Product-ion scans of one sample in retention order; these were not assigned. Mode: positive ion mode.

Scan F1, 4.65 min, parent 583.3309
<8%:
182.0959	204.0719	209.0161	225.7765	261.0908	268.1295	328.0411	337.1033	349.0877	364.0273	383.1984	401.1425	402.1283	413.1772	436.2584	438.0244	452.0830	466.0178	482.2821	510.1033	521.3244
>33%:
583.3306

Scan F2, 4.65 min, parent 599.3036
8-33%:
41.0158	47.9232	198.9806	204.0659	227.0135	272.8469	341.0160	349.0824	362.7949	363.9227	375.4251
>33%:
413.0201	418.0248	429.0324	432.9916	460.9681	482.0013	511.2402	517.0942	539.2821	558.0186	583.3340

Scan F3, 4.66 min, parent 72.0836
<8%:
44.0510	53.0410	72.0812
8-33%:
55.0556
>33%:
42.0365	56.0518	57.0600

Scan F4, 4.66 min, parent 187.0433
<8%:
56.0486
8-33%:
57.0579
>33%:
55.0556	72.0836	94.9908	113.0032

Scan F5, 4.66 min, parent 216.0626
<8%:
54.9858	71.9572	83.9790	97.0025	108.0145	139.0125	156.0339
8-33%:
56.9667	94.9921	113.0032
>33%:
98.9765

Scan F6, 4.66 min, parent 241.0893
<8%:
72.0824	82.9993	111.0102	123.0550	151.0536	154.0739
>33%:
98.9765

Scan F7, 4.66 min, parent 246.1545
<8%:
44.0510	56.9656	59.0603	85.0281	115.0501	124.0109	171.1156	181.9879	189.1282
8-33%:
98.9765	143.1219	163.9760
>33%:
86.0979	87.0577	132.1064

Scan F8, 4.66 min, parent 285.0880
<8%:
67.9841	72.9656	83.9739	84.9659	96.0140	110.0306	128.0417	138.0284	150.9500	158.0204	174.0548	186.0178	221.0711	257.0892	285.0897
8-33%:
56.9656	126.0269	239.0826
>33%:
121.9956	140.0068	156.0374	168.0010

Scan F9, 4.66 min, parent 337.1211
8-33%:
56.9656	72.0860	84.0447	85.0501	121.9971	130.0549	131.0569	133.0044	137.0609	140.0068	144.9993	147.9879	156.0392	165.9996	167.9991	184.0659	189.9815	202.0273	206.0179	239.0805	276.1019
>33%:
220.0338

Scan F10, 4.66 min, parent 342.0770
<8%:
55.9235	98.9765	136.9326	147.9879	166.0376	167.0496	169.9978	171.9918	185.0549	212.0565	220.0275	243.0101	255.0517	268.0375	301.0391
8-33%:
118.9200	168.0028	192.9626	206.9751	224.9895	240.9944
>33%:
150.9500

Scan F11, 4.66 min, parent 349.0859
<8%:
56.9667	72.0824	121.9956	133.0028	145.0010	147.0150	163.0092	166.0014	172.0083	174.0344	206.0219	238.0494	289.0853	304.0629	349.0851
8-33%:
140.0068	147.9862	168.0010	176.0443	192.0384	202.0193
>33%:
220.0338

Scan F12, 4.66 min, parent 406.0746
8-33%:
118.9277	136.9391	147.9879	167.9973	168.9641	192.0384	192.9685	195.9827	206.0179	206.9771	228.0226	231.0374	243.0035	277.0485	287.0102	374.0404	388.0666	406.0778
>33%:
150.9517	220.0401	224.9874	332.0341

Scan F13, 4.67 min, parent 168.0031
8-33%:
43.9754	48.9462	50.0069	50.9224	67.0338	77.0352	78.0500	84.9697	93.0639	113.0047	121.0583	123.0939	128.1578	144.1223	150.0568	166.0448
>33%:
56.9666	94.9798	103.0598	105.0611	120.0876	122.0887

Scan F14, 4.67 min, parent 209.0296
<8%:
140.8478	143.1824
8-33%:
56.9635	67.9807	83.0594	94.0671	94.9798	113.9868	118.0480	120.0445	131.0424	132.0498	136.0836	145.0416	146.0674	156.8688	168.0046	181.2284	194.1572	201.0656
>33%:
121.9971	140.0051

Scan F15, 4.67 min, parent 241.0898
<8%:
72.0871	154.0774
8-33%:
123.0549
>33%:
98.9779

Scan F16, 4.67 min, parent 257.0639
<8%:
56.9656	72.9620	83.9764	86.0992	94.0003	116.9907	126.0253	139.0108	140.0600	174.0510	214.9581	216.0577
8-33%:
156.0409
>33%:
98.9779

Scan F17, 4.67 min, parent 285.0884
<8%:
72.0836	72.9620	93.9989	94.9812	96.9983	98.9793	108.0144	110.0321	112.0119	115.0109	124.0109	138.0283	174.0529	186.0178	257.0914
8-33%:
56.9656	126.0269	239.0782
>33%:
121.9956	140.0051	156.0356	168.0009

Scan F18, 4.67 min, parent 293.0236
<8%:
60.0538	63.9305	85.0216	86.0966	100.0588	124.0046	128.9418	155.0313	156.0356	158.0168	174.0510	181.9878	186.0178	188.9832	189.9795	204.0116
8-33%:
56.9666	121.9956	140.0118	168.0046	170.0564
>33%:
163.9742

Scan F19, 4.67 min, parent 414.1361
<8%:
72.0824	121.9971	140.0101	156.0374	163.9742	186.0178	224.9958	239.0848	242.9991	251.0432	257.0936	288.9920	297.0509	303.0981
8-33%:
168.0009
>33%:
285.0872

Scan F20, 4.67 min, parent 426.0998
<8%:
118.0740	121.9956	130.0196	140.0101	186.0139	204.0377	210.9936
8-33%:
167.1531	197.1353	239.0869	251.0499	269.0484	279.0426	285.0848	303.1005	315.0707	323.0382	385.1126	396.0947	426.0973
>33%:
168.0027	297.0485

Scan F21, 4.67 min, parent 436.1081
<8%:
145.0805	168.0082	171.1100	207.1530	229.0572	236.1105	245.0913	248.0550	249.0232
8-33%:
126.8993	266.0371	272.0327	279.0403	281.0181	286.0348	297.0630	307.0525	311.0375	319.0345	342.0470	395.0270
>33%:
436.1145

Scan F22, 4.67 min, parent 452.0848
<8%:
97.8542	122.1027	136.0836	163.1384	179.0385	262.2047	272.0234	278.1137	291.0623	293.1135	298.0521	305.0610	321.1264	341.0445	353.0057	392.0940	434.0684	436.1086
8-33%:
323.0281	323.1544	335.0010
>33%:
452.0829

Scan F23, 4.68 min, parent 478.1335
<8%:
53.9744	127.9304	142.8496	147.9861	188.8017	238.0580	251.0432	267.0490	272.0419	274.9844	281.0699	289.9461	318.9717	331.0872	332.0674	383.4597	436.1145
8-33%:
448.0222	452.0948
>33%:
220.0317	349.0902	437.1100

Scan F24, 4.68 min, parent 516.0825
<8%:
164.9312	177.0003	197.1451	199.9770	201.1214	202.0572	220.0296	232.1324	280.9828	286.7626	287.7105	297.0606	318.2643	334.9958	369.0991	387.1424	437.1071	456.0869	471.0613
8-33%:
349.0955	387.0345
>33%:
516.0815

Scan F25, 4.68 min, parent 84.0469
8-33%:
48.8961	54.0364	57.9360	68.0514	68.9131	70.9427	72.9872	74.8820	75.9156	80.0164	81.0316
>33%:
41.0410	42.0364	43.0198	56.0518	84.0499

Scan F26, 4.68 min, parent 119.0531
<8%:
40.0273	42.0355	65.0410	91.0574
8-33%:
55.0546	57.0579	58.0612	72.0824
>33%:
56.0591	73.0857

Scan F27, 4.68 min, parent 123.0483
<8%:
50.0159	54.0436	55.0535	57.0568	58.0612	60.0352	72.0812	79.0551	94.0453
8-33%:
41.0302	51.0247	53.0410	56.0570	65.0399	67.0591	73.0881	78.0351	95.0497	105.0496
>33%:
42.0337	77.0389	80.0504

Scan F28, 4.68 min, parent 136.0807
<8%:
42.0346	53.0410	55.0191	56.0507	77.0401	79.0564	84.0447	94.0439	117.0667	119.0380
8-33%:
65.0399	107.0541
>33%:
91.0561

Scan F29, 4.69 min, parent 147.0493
<8%:
51.0257	52.0001	53.0379	56.9677	58.0655	60.0309	61.0127	63.0247	67.0557	69.0380	85.9988	94.0371	101.9273
8-33%:
41.0392	55.0556	56.0518	77.0414	83.9146
>33%:
65.0410	84.0834	91.0561	119.0534

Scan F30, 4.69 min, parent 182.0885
<8%:
77.0414	107.0526	118.0679	147.0473
8-33%:
95.0510	123.0487	136.0803
>33%:
91.0574	119.0534

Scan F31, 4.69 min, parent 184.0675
<8%:
56.0507	82.0685	93.0611	97.0564	98.9863	101.0114	107.0570	118.0679	120.0568	121.0583	124.0516	125.0506	138.0878	147.0490
8-33%:
77.0389	95.0524	111.0072	123.0471	136.0820
>33%:
82.9992	91.0574	119.0518

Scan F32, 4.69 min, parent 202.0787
<8%:
71.0398	72.0848	82.0189	92.0552	93.0774	95.0524
8-33%:
47.9719	77.0488	82.9992	84.0486	84.9956	91.0574	98.9765	100.9803	102.9700	111.0057	113.0092	136.0836	184.0831
>33%:
118.0694	119.0779	156.0409

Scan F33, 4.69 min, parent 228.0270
<8%:
83.0607	84.0460	93.0449	95.0620	111.0590	156.0813	182.0978
>33%:
110.0749

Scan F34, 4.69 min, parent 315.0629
<8%:
44.0304
8-33%:
56.9666	83.0633	95.0634	96.0470	98.9793	112.0089	121.9971	124.0093	140.0118	168.0046	174.0510	182.1073	207.0459	214.0483	214.9601	256.9764	273.1255	274.1251	298.1176
>33%:
110.0749	156.0374

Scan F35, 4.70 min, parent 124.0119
<8%:
43.0447	52.0275	54.9879	65.0059	78.0475	78.9240	79.0402	79.9825	81.0582	89.9304	101.0128	113.0450
8-33%:
82.9993	111.0072
>33%:
42.0355

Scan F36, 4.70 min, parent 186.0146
8-33%:
43.0152	56.9645	68.0514	81.0696	81.9769	83.0044	97.0011	98.9779	101.0241	110.0365	111.0057	115.9064	123.9999	126.0254	138.0894	139.1683	144.0329	147.0542	167.9463
>33%:
84.9957	103.0113	113.0062

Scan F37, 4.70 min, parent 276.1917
<8%:
41.0374	56.9656	60.0854	71.9297	72.0824	72.9632	73.0665	74.9112	77.9693	116.0033	139.0158	144.1105	216.0639	276.1906
8-33%:
86.0979	97.0662	115.0788	143.1219	156.0374
>33%:
69.0707	85.0306	98.9765

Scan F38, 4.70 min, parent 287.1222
<8%:
72.0860	83.0607	83.9790	86.0953	98.9821	120.0799	153.0256	195.1042	196.0889	213.1138
8-33%:
56.9688	85.0319	112.0119	142.0194	156.0040	170.0491	188.0686	193.0876	207.1025	239.0935
>33%:
110.0749	124.0093

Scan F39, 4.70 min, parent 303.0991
<8%:
56.9656	66.0160	72.0824	96.9997	98.9472	126.0222	142.0228	147.9896	155.0156	199.0837	240.1029	243.0517	255.0763
8-33%:
86.0979	110.0763	174.0529	229.0997	241.1013	273.0884
>33%:
112.0104	124.0093	156.0005

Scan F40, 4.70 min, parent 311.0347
<8%:
42.0337	57.0696	81.0506	98.9891	100.0181	106.0661	124.0813	142.0513	170.0675	184.9976	210.8406	223.9893	263.0838
8-33%:
123.0768	155.9953	171.0714	189.0798	239.0109
>33%:
122.0763	163.9724	172.0636	190.0764

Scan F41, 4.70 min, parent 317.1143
8-33%:
57.0558	61.9737	68.0502	86.0992	118.0878	139.0722	143.1202	174.0473	196.0378	255.1280
>33%:
98.9751	112.0104	124.0093	147.0883	155.9988	169.0847	170.0546	172.0655	200.0883	216.0660	256.9765	257.1410

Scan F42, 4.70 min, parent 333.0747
<8%:
82.9801	101.0707	126.0348	142.0177	169.0884	174.0121	181.0411	185.0607	209.0608	223.0459	229.0593	231.0396	241.0685	269.0900	284.9995	291.1439
8-33%:
98.9779	112.0104	216.0618
>33%:
124.0093	156.0023	273.0443

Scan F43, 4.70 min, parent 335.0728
8-33%:
56.9667	82.9993	85.9975	98.9751	118.0878	119.9213	126.0459	130.0902	139.9968	142.0228	145.1178	147.0150	158.0062	160.0336	174.0195	193.1930	195.0375
>33%:
112.0134	124.0140	156.0023	188.0069	204.0358

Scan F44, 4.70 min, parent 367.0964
<8%:
140.0717	140.8311	142.0194	154.9334
8-33%:
81.9985	112.0119	124.0140	132.9963	147.9913	172.0102	174.0214	176.0480	192.0345	202.0213	225.0527	265.9730	292.0750	307.0673	319.0672	337.0904
>33%:
156.0023	220.0359

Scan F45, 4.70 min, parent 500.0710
>33%:
66.9108	86.1018	112.0075	156.0040	174.0103	220.0400	250.1401	256.9652	305.0930	310.9384	330.0678	337.0878	341.0082	367.9499	369.0857	371.0349	375.0168	382.3872	383.0223	398.9753	399.1381	440.1417

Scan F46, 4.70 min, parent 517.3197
>33%:
86.0992	145.1008	173.0957	228.1541	269.1292	271.1966	280.0601	287.1483	290.1903	301.1927	329.2028	337.2014	340.0823	354.2293	355.2007	372.2351	382.2361	397.0547	400.2423	457.0809	499.3151	509.4718

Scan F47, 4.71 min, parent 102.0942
<8%:
41.0410	43.0567	43.9018	44.0500	44.9858	45.9886	47.0005	53.0175	55.9582	59.0808	59.9982	60.9578	65.9714	67.0580	71.9548	73.0077	74.0089	76.0320	79.8983	87.0695
8-33%:
42.0383
>33%:
58.0666

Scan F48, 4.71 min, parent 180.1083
<8%:
41.0410	43.0281	55.0191	79.0552	80.0504	81.0089	92.0539	95.0620	107.0468	121.0907	124.0156	134.1039	136.0804	137.1036	162.0883	165.0774
8-33%:
45.0358	56.9688	73.0293	93.0584
>33%:
108.0831	180.1063

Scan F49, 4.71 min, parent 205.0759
<8%:
44.0220	57.0324	58.0366	59.0582	63.9103	65.0240	74.0259	115.0562	117.0729	143.0765	159.0999	163.9724	170.0730	180.1101
8-33%:
60.0810	61.0852	132.0805	144.0903
>33%:
85.0319	86.0340	118.0679	146.0657

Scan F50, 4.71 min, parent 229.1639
<8%:
68.0514	110.0734	111.0768	116.0714	170.0858
8-33%:
58.0666	60.0821	114.0604	124.0813
>33%:
70.0659	142.0914	229.1614

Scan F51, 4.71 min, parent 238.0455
<8%:
40.9708	58.0644	59.0463	60.0832	67.0534	68.0514
8-33%:
70.0683	72.9596	83.9816	84.9594	86.0992	93.9976	96.9969	108.0130	110.0306	126.0254	128.0433	158.1564
>33%:
56.9656	142.0914	156.0374	229.1614

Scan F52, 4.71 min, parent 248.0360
8-33%:
61.0127	67.9841	68.9657	79.9863	82.9980	102.9600	108.0188	127.9797	130.8848	132.0563
>33%:
56.9677	81.9972	93.9976	98.9779	100.9380	103.9262	118.9522	126.0238	142.0027	156.0374	158.0857	165.9652

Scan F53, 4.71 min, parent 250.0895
>33%:
46.0124	48.0381	56.9826	72.0883	80.0517	86.0979	87.0354	91.0347	95.9162	99.0800	100.9394	101.0651	103.9277	109.0598	126.0112	127.9845	131.0553	136.0656	140.0035	150.0930	168.1048	186.1213

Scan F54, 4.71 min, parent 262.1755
<8%:
57.0335	83.0518	101.0594	144.1071	262.1751
8-33%:
60.0832	103.0413
>33%:
85.0306

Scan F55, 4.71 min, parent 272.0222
8-33%:
55.0556	60.0810	72.0872	75.0316	82.0011	82.9993	93.0829	103.0427	128.0020	156.9534	168.0101	169.1450	171.0567	172.9496	184.9498	212.9825	226.9902
>33%:
70.0683	85.0306	98.9807	154.9369	178.9934

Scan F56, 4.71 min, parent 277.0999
8-33%:
58.0002	72.0800	76.0393	78.9877	86.0953	94.9086	97.0662	98.0976	104.0509	120.0476	122.0608	141.1098	149.0309	149.8159	154.0774	154.9404	156.0304	157.0467	178.9840
>33%:
85.0293	98.9765	116.0775

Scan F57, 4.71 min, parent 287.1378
8-33%:
66.0959	70.0671	71.0706	72.9668	82.0011	83.0646	91.9609	93.0503	98.9751	138.0267	139.0142	142.0194	153.0325	187.0370	211.1019	241.1078
>33%:
110.0763	112.0149	124.0078	156.0409	163.9706	170.0546

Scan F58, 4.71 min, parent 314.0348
<8%:
40.9618	44.9359	56.9677	70.0683	72.9608	98.9765	139.0142	154.9404	170.0528	184.9479	196.9518	200.9759	213.1241
8-33%:
126.0269	174.0455	255.1055	270.9767	291.1319	314.0389
>33%:
156.0374	214.9643	273.1209

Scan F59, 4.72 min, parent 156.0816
<8%:
40.9700	42.0365	43.0457	44.0650
8-33%:
56.0539	56.9656	66.0354	68.0514	72.0848	72.9405	81.0481	91.0588	95.0634	111.0636	114.9281	118.0726	119.0765	142.9590
>33%:
82.0571	83.0646	93.0463	110.0749

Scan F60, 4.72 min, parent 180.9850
<8%:
54.9858	71.9536
>33%:
98.9780

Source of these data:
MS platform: ABI Sciex 6600 TripleTOF
Preparation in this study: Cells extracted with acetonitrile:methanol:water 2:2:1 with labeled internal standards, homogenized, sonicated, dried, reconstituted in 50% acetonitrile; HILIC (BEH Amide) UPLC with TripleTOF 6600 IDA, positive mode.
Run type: pooled QC
Sample: treatment: quality control; sample source: MCF-7 cell; material: Breast cancer cells
Dataset: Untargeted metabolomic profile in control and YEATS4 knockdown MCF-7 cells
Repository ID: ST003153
